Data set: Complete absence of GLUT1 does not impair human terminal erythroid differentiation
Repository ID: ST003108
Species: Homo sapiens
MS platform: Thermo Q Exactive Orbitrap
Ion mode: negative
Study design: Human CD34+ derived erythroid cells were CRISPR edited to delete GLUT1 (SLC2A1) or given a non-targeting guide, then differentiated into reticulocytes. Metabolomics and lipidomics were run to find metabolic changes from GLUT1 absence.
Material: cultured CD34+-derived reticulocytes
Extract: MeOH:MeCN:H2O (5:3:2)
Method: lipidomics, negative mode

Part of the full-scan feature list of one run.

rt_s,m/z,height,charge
192,439.3791,1.7e5,1
192,969.6090,1.3e5,-
192,884.6016,1.3e5,-
192,856.5130,9.7e4,-
192,743.5432,5.1e4,-
192,225.0247,1.7e5,-
192,671.4662,1.7e5,1
192,240.0581,1.4e5,-
192,849.5671,1.3e5,-
192,614.3583,1.3e5,-
192,241.0560,1.2e5,-
192,721.4792,9.5e4,-
192,314.0778,9.1e4,-
192,779.5935,6.8e4,-
192,745.1376,2.9e4,-
194,136.8903,1.5e5,-
194,371.0657,7.5e4,-
194,534.3540,7.5e4,-
194,135.8934,5.9e4,-
194,635.5621,4.4e4,-
194,913.4581,4.2e4,-
194,306.1345,4.1e4,-
194,283.1915,3.4e4,-
195,697.4810,1.4e5,1
195,722.4789,9.2e4,-
195,791.5160,6.1e4,-
195,226.1445,3.3e4,-
195,579.5357,1.1e5,-
196,914.5901,1.4e5,-
196,536.3809,9.5e4,-
197,673.4818,1.3e5,-
198,723.4967,1.5e5,-
198,830.5810,1.4e5,-
198,273.1347,6.3e4,-
198,687.4795,6.0e4,-
198,182.0814,5.2e4,-
198,269.1507,5.0e4,-
198,285.2070,4.5e4,-
198,297.2798,4.4e4,-
199,940.5381,1.4e5,-
